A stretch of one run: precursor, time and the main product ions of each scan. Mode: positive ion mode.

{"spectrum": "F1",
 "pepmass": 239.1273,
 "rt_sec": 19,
 "msms": [[59.0506, 13], [77.0383, 6], [80.9470, 5], [84.0818, 4], [89.0568, 2], [98.9740, 5], [105.0321, 42], [117.0891, 3], [119.0828, 4], [123.0432, 2], [123.0779, 4], [127.0500, 3], [133.0837, 3], [138.0934, 2], [157.0124, 3], [163.0724, 100], [165.0867, 2], [179.1055, 3], [180.9728, 10], [194.9232, 2], [197.0890, 10], [197.1276, 3], [221.1139, 3], [221.1549, 9], [222.1520, 6]]}

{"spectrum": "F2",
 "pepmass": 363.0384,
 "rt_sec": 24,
 "msms": [[112.8925, 1], [114.8914, 1], [116.8905, 5], [131.0073, 4], [132.0168, 1], [166.9504, 2], [198.9570, 2], [264.9234, 2], [276.9987, 52], [280.8953, 7], [280.9534, 1], [281.1231, 1], [363.0374, 100]]}

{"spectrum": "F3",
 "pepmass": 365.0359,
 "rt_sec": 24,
 "msms": [[112.8950, 43], [278.9962, 23], [291.0390, 34], [307.0139, 100], [365.0336, 47]]}

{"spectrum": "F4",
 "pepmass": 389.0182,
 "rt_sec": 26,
 "msms": [[291.0390, 14], [307.0140, 100], [389.0180, 30]]}

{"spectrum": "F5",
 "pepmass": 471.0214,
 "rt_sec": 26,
 "msms": [[291.0395, 14], [307.0140, 100], [373.0465, 3], [389.0185, 9], [471.0222, 43]]}

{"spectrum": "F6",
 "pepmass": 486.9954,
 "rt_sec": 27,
 "msms": [[291.0397, 3], [307.0134, 100], [389.0152, 16], [404.9892, 5], [486.9932, 39]]}

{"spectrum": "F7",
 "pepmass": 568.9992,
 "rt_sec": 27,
 "msms": [[136.9396, 2], [291.0398, 15], [307.0136, 100], [373.0442, 2], [389.0161, 17], [404.9914, 7], [471.0184, 49], [486.9931, 21], [568.9951, 54]]}

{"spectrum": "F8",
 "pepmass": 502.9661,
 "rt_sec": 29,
 "msms": [[89.0617, 2], [133.0890, 3], [136.9403, 3], [136.9709, 3], [178.8703, 2], [188.9245, 4], [261.1136, 2], [275.0589, 3], [278.9896, 3], [283.1980, 2], [289.1742, 3], [307.0127, 100], [309.0071, 2], [317.1212, 5], [319.1194, 4], [344.8581, 5], [359.0780, 3], [361.0333, 7], [399.0493, 3], [404.9929, 24], [405.1548, 4], [413.1678, 3], [442.8358, 3], [442.9338, 3], [443.0298, 8], [443.0491, 4], [468.3246, 3], [485.3277, 9], [486.3301, 9], [486.3574, 4], [494.3526, 6], [502.9600, 28]]}

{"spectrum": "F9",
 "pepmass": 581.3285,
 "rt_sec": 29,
 "msms": [[195.1481, 1], [241.0975, 3], [253.0967, 6], [255.1104, 1], [267.1132, 1], [283.1064, 18], [295.1080, 12], [297.1207, 3], [299.1399, 1], [303.1081, 2], [303.1254, 1], [307.0108, 1], [343.1537, 1], [387.1782, 1], [402.1828, 1], [409.1678, 1], [425.1283, 1], [446.1820, 1], [449.2045, 1], [455.0832, 1], [463.2156, 4], [477.2227, 1], [507.2136, 1], [519.2443, 1], [520.2265, 1], [521.1250, 1], [521.2093, 1], [522.2268, 2], [522.2581, 1], [527.2345, 1], [537.2533, 5], [563.2216, 1], [572.3997, 1], [572.8922, 1], [572.9120, 1], [581.3286, 100]]}

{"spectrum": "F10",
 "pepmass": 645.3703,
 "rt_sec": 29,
 "msms": [[367.1556, 1], [409.1657, 2], [425.1300, 3], [427.1203, 1], [427.1455, 1], [453.1660, 1], [454.1743, 1], [525.0668, 1], [546.9875, 1], [582.9969, 1], [585.0539, 1], [585.2124, 1], [585.2885, 1], [601.2306, 1], [617.1546, 1], [628.1675, 1], [643.3358, 1], [645.3734, 100]]}

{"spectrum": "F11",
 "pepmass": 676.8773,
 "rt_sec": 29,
 "msms": [[59.0540, 2], [89.0608, 2], [103.0769, 3], [133.0870, 5], [145.1214, 2], [147.0993, 4], [159.1399, 3], [160.9021, 4], [173.1147, 3], [177.1102, 4], [189.1477, 3], [291.0367, 18], [332.8926, 2], [409.1572, 4], [409.1668, 8], [425.1357, 100], [425.1682, 6], [426.1320, 3], [438.1989, 6], [539.1149, 4], [541.1174, 4], [579.1113, 5], [598.7664, 3], [616.9051, 3], [643.1412, 3], [643.1841, 3], [659.2023, 3], [659.4310, 3], [659.4572, 16], [659.4930, 3], [667.9570, 5], [668.4462, 3], [668.4698, 5], [676.8776, 74]]}

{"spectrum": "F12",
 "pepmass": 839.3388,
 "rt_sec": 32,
 "msms": [[425.1360, 51], [453.1670, 100], [839.3416, 15]]}

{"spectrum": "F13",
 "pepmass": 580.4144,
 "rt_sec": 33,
 "msms": [[59.0511, 2], [89.0618, 3], [101.0972, 1], [115.1094, 1], [133.0844, 2], [145.1241, 3], [147.0984, 2], [159.1373, 4], [177.1133, 2], [189.1491, 1], [191.1221, 1], [191.1313, 2], [203.1680, 2], [249.1691, 2], [261.2044, 1], [278.7140, 2], [301.1354, 2], [301.1505, 2], [302.1391, 1], [302.1544, 1], [337.2244, 1], [349.2679, 1], [415.2187, 1], [454.1697, 2], [475.1494, 1], [476.1555, 2], [476.1734, 1], [545.3845, 2], [563.2308, 2], [571.9039, 12], [572.4025, 3], [574.3748, 2], [580.4143, 100]]}

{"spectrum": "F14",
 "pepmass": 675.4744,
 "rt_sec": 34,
 "msms": [[437.1944, 100], [666.9519, 2], [675.4738, 56]]}

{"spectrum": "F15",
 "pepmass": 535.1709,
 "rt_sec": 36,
 "msms": [[437.1907, 4], [453.1672, 100], [535.1665, 17]]}

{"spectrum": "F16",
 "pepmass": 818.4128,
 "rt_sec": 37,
 "msms": [[119.0861, 10], [135.0806, 2], [281.1382, 6], [387.1802, 29], [404.2078, 19], [415.2122, 100], [432.2386, 58], [818.4097, 34]]}

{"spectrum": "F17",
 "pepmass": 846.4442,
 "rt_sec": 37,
 "msms": [[119.0854, 15], [135.0801, 6], [281.1384, 15], [295.1174, 5], [397.2013, 5], [413.8928, 2], [415.2108, 100], [432.2373, 62], [846.4417, 23]]}

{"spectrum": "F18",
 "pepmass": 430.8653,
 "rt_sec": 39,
 "msms": [[105.0724, 2], [107.0834, 3], [109.0995, 2], [111.0453, 2], [119.0854, 11], [120.0875, 2], [133.0647, 100], [134.0747, 2], [147.0666, 4], [151.0768, 6], [177.1218, 4], [197.1154, 3], [279.1224, 20], [281.1346, 3], [297.1349, 94], [297.2126, 4], [367.2998, 19], [377.2826, 18], [385.2980, 4], [395.2463, 4], [395.2852, 18], [395.3044, 15], [396.1841, 5], [413.1970, 9], [413.2957, 6], [413.3160, 11], [414.1990, 19], [415.2157, 14]]}

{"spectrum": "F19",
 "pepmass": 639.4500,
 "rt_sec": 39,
 "msms": [[59.0502, 1], [89.0607, 2], [101.0978, 1], [103.0753, 1], [117.0895, 1], [131.1051, 1], [133.0829, 2], [145.1197, 1], [147.0973, 1], [159.1370, 2], [177.1111, 1], [189.1521, 1], [191.1273, 1], [203.1673, 1], [221.1406, 1], [225.1955, 16], [271.7007, 1], [283.1177, 1], [305.2295, 1], [415.2123, 1], [425.2675, 1], [437.2054, 1], [453.1662, 1], [453.1945, 1], [454.1663, 1], [455.3015, 1], [535.1725, 2], [622.4375, 1], [630.4484, 1], [630.9399, 5], [631.4200, 1], [637.4078, 1], [639.4457, 100]]}

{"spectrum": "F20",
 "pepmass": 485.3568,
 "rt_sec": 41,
 "msms": [[59.0520, 4], [71.0622, 23], [87.0834, 2], [89.0619, 5], [103.0750, 2], [133.0846, 5], [145.1216, 5], [147.0995, 4], [159.1373, 5], [161.1157, 2], [177.1124, 3], [189.1506, 2], [191.1281, 3], [203.1640, 5], [205.1529, 1], [249.1648, 1], [277.2089, 2], [279.2301, 2], [284.1731, 1], [309.2515, 2], [337.2181, 2], [413.3423, 1], [414.3498, 2], [431.3566, 5], [432.3285, 2], [432.3547, 4], [449.3675, 6], [450.3019, 2], [450.3613, 9], [467.3730, 7], [468.3438, 2], [468.3646, 1], [476.8405, 30], [477.3433, 7], [483.8083, 2], [485.3542, 100]]}

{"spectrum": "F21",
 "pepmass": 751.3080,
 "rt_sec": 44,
 "msms": [[337.1042, 14], [437.1948, 100], [751.3111, 18]]}

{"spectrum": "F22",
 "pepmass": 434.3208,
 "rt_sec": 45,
 "msms": [[107.0854, 3], [108.0887, 2], [119.0859, 43], [120.0891, 29], [121.0923, 8], [133.0645, 2], [135.0804, 17], [136.0841, 13], [137.0862, 5], [281.1384, 3], [282.1424, 7], [283.1443, 9], [297.1281, 2], [399.2072, 3], [416.2144, 5], [417.2183, 100], [434.3148, 2]]}

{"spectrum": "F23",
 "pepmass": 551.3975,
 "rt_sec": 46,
 "msms": [[59.0504, 1], [59.0616, 1], [89.0612, 2], [101.0964, 1], [115.1106, 1], [117.0911, 1], [133.0835, 3], [136.9352, 1], [137.0683, 4], [145.1250, 2], [147.1040, 2], [159.1377, 3], [177.1090, 1], [189.1439, 1], [191.1277, 2], [203.1612, 2], [217.1758, 1], [235.1538, 1], [271.6964, 1], [279.1910, 1], [380.7804, 1], [415.2085, 4], [431.2554, 2], [438.1974, 2], [453.1692, 32], [484.3534, 1], [491.1228, 9], [498.3506, 1], [504.3780, 1], [515.3748, 3], [516.3873, 1], [533.3982, 2], [534.3785, 2], [542.8820, 10], [551.3948, 100]]}

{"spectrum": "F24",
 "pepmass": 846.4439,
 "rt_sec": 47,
 "msms": [[119.0858, 10], [135.0803, 3], [281.1393, 9], [295.1181, 2], [397.2016, 3], [415.2116, 100], [432.2390, 34], [846.4444, 16]]}

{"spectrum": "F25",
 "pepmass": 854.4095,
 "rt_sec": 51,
 "msms": [[437.1910, 56], [438.1974, 99], [439.2015, 100], [440.2019, 50], [854.4101, 99]]}

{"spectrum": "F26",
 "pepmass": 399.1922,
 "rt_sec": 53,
 "msms": [[83.0502, 4], [119.0849, 23], [120.0912, 4], [129.0686, 2], [147.0767, 3], [175.0172, 5], [199.0723, 2], [220.1298, 3], [227.0468, 14], [235.1497, 7], [256.9653, 3], [283.1059, 5], [287.0696, 24], [299.1656, 4], [317.1154, 9], [338.9684, 9], [342.0577, 2], [343.1312, 100], [381.3215, 6]]}

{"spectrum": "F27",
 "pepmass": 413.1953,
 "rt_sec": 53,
 "msms": [[59.0624, 4], [69.0349, 3], [89.0605, 2], [105.0701, 2], [111.0432, 4], [115.0728, 11], [119.0836, 5], [119.0956, 2], [129.0551, 7], [133.0650, 84], [135.0771, 5], [151.0770, 6], [199.1122, 2], [232.9219, 2], [263.1263, 16], [263.1511, 3], [279.1246, 78], [301.1320, 2], [301.1516, 2], [349.3108, 4], [377.3070, 6], [378.2752, 2], [395.1824, 8], [395.3099, 9], [396.2991, 3], [413.2010, 100]]}

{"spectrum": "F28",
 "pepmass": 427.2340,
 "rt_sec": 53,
 "msms": [[59.0629, 19], [101.0700, 1], [115.1076, 1], [119.0840, 2], [133.0874, 1], [173.1583, 1], [195.1430, 1], [213.1572, 1], [217.1645, 1], [224.1782, 1], [230.2457, 1], [283.1802, 1], [284.1768, 1], [293.2525, 1], [363.3229, 2], [363.3412, 1], [367.1541, 1], [373.3093, 1], [374.2684, 1], [381.3219, 1], [391.3261, 5], [392.2791, 1], [392.2998, 1], [409.2635, 1], [409.2906, 1], [409.3222, 4], [409.3577, 1], [410.3186, 8], [418.3021, 1], [418.7979, 1], [427.2338, 100]]}

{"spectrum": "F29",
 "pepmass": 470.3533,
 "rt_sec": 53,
 "msms": [[57.0700, 3], [59.0509, 8], [74.0980, 10], [89.0593, 13], [102.1256, 9], [103.0730, 4], [115.1129, 6], [133.0846, 16], [145.1247, 5], [159.1393, 7], [161.1265, 3], [173.1529, 4], [177.1115, 8], [203.1655, 5], [205.1451, 4], [215.2033, 3], [221.1357, 3], [249.1797, 3], [259.2303, 5], [279.2297, 4], [281.2069, 4], [291.2697, 4], [327.2039, 26], [371.3263, 7], [389.3464, 29], [393.3286, 3], [399.3255, 6], [407.3414, 6], [416.3646, 9], [417.3371, 26], [429.1459, 5], [435.3110, 4], [435.3434, 32], [453.2455, 4], [453.3473, 100], [461.8391, 37]]}

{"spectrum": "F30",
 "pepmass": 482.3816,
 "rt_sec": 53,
 "msms": [[133.1020, 2], [183.1734, 2], [187.1511, 3], [215.1549, 2], [241.1934, 2], [263.2065, 3], [275.1969, 2], [277.2157, 3], [279.2309, 10], [289.2106, 3], [291.2319, 3], [295.2351, 3], [299.2334, 2], [301.2184, 2], [313.2580, 2], [315.2306, 6], [317.2438, 4], [327.2645, 2], [331.2627, 5], [333.2459, 3], [345.2834, 4], [369.3106, 3], [383.3342, 7], [387.3277, 11], [393.3221, 6], [401.3418, 23], [405.3252, 2], [411.3277, 33], [419.3523, 13], [422.2202, 6], [429.3348, 66], [447.3460, 94], [465.3523, 100], [482.3766, 59]]}

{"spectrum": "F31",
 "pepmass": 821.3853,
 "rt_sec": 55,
 "msms": [[159.1375, 2], [203.1618, 2], [407.1833, 80], [437.1937, 100], [453.1665, 9], [479.2429, 2], [804.5946, 3], [821.3864, 58]]}

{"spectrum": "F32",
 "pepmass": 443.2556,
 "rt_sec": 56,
 "msms": [[59.0628, 25], [107.0834, 1], [119.0854, 6], [120.0861, 2], [135.0792, 1], [147.1156, 4], [217.1994, 1], [263.1218, 2], [263.2405, 1], [264.1317, 1], [301.1283, 1], [338.9988, 1], [362.3219, 1], [389.3362, 12], [390.3394, 1], [397.1991, 1], [398.2049, 7], [407.3506, 5], [408.3170, 1], [408.3452, 2], [425.3030, 1], [425.3654, 2], [426.2523, 1], [426.3238, 1], [443.2558, 100]]}

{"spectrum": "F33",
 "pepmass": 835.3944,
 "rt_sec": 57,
 "msms": [[159.1380, 4], [217.1826, 3], [407.1855, 4], [420.1827, 5], [421.1999, 69], [437.1916, 100], [451.2134, 5], [791.1230, 3], [818.5876, 12], [832.9305, 3], [835.3996, 82]]}

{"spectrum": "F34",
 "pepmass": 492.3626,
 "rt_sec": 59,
 "msms": [[59.0511, 3], [59.0620, 5], [88.1121, 12], [89.0609, 3], [131.1033, 2], [133.0857, 3], [159.1368, 5], [177.1118, 2], [184.0749, 6], [191.1285, 4], [203.1649, 5], [205.1480, 2], [217.1780, 4], [223.1647, 2], [235.1539, 2], [261.2094, 4], [428.3300, 2], [438.3475, 3], [438.3643, 2], [439.2838, 1], [439.3626, 1], [456.3479, 2], [456.3675, 3], [457.2699, 2], [457.3303, 4], [457.3716, 2], [474.2940, 7], [474.3604, 3], [474.3854, 2], [475.2007, 2], [475.2901, 3], [475.3567, 3], [483.8496, 22], [484.3518, 3], [490.8011, 3], [492.3640, 100]]}

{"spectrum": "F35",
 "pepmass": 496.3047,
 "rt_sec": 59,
 "msms": [[83.0870, 3], [89.0584, 3], [100.1123, 11], [119.0825, 2], [171.1109, 2], [184.0770, 4], [186.0764, 1], [197.1879, 6], [263.1307, 7], [279.2370, 2], [283.1710, 3], [285.2279, 2], [317.2421, 1], [327.2420, 3], [333.2837, 2], [397.1966, 6], [397.2268, 2], [399.3038, 3], [415.3563, 6], [425.3400, 6], [435.1849, 2], [436.1470, 3], [436.2942, 2], [437.1947, 8], [443.2941, 3], [443.3327, 6], [443.3651, 7], [455.1347, 4], [461.3238, 9], [461.3525, 13], [478.3771, 3], [479.3232, 3], [479.3601, 15], [479.3971, 3], [479.4456, 5], [496.3076, 100]]}

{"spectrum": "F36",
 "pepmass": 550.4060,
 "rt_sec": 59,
 "msms": [[59.0522, 2], [89.0599, 3], [105.0711, 3], [119.0475, 2], [133.0914, 2], [159.1375, 4], [161.1187, 2], [203.1665, 3], [230.2451, 2], [261.2072, 2], [265.1057, 5], [314.7444, 3], [355.2911, 3], [377.2855, 2], [385.1603, 3], [393.0823, 4], [437.1924, 4], [449.1438, 4], [468.4135, 2], [470.3874, 5], [479.3561, 3], [494.1789, 3], [497.3671, 7], [505.2138, 6], [505.2385, 3], [509.3214, 2], [515.3752, 21], [533.1940, 7], [533.2531, 3], [533.2708, 2], [533.3826, 23], [533.4305, 2], [541.8916, 12], [542.4140, 4], [548.6070, 2], [550.4056, 100]]}

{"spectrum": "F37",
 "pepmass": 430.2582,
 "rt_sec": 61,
 "msms": [[59.0639, 4], [88.1132, 39], [107.0842, 2], [119.0843, 9], [133.0640, 57], [133.1013, 3], [151.1408, 2], [161.1324, 2], [179.1409, 3], [189.1637, 7], [199.1691, 3], [207.1708, 3], [225.1858, 3], [251.1302, 50], [263.2426, 3], [279.1236, 9], [281.2587, 3], [313.1385, 4], [333.3031, 6], [350.3177, 5], [357.1378, 3], [367.2108, 5], [377.2888, 5], [377.3047, 9], [385.2060, 8], [395.1931, 3], [395.2797, 3], [395.3064, 3], [395.3206, 3], [412.3224, 4], [413.1988, 13], [413.2220, 3], [413.2504, 3], [413.3213, 3], [413.3408, 3], [430.2596, 100]]}

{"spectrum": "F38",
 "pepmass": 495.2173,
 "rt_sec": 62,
 "msms": [[159.1396, 1], [184.0724, 10], [185.0751, 3], [374.9407, 1], [435.1628, 3], [435.2887, 1], [435.3556, 1], [437.1801, 1], [441.3798, 1], [442.3389, 1], [459.3513, 1], [459.3794, 1], [460.3527, 1], [477.2282, 1], [477.3174, 1], [477.3684, 1], [477.3904, 2], [478.3493, 1], [489.6871, 1], [495.2159, 100]]}

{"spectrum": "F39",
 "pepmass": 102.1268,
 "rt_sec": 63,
 "msms": [[60.0470, 100], [60.0828, 6], [102.1272, 27]]}

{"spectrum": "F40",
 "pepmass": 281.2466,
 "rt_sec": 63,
 "msms": [[57.0725, 3], [67.0550, 2], [69.0722, 3], [97.1004, 3], [105.0715, 2], [119.0845, 3], [121.0300, 5], [122.0321, 3], [123.0332, 3], [133.0645, 4], [135.0790, 3], [147.1160, 3], [149.0225, 55], [150.0258, 77], [151.0284, 100], [175.1429, 3], [205.0857, 7], [206.0922, 8], [207.0950, 22], [245.2265, 6], [263.2409, 8], [264.2060, 2], [281.2488, 32]]}

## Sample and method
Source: Homo sapiens
Study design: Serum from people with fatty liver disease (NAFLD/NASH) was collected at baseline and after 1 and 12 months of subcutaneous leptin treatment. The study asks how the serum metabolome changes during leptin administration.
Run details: method: positive mode QTOF; material: serum; treatment: subcutaneous leptin; clinical group: fatty liver disease (NAFLD); time: 1 month
Dataset: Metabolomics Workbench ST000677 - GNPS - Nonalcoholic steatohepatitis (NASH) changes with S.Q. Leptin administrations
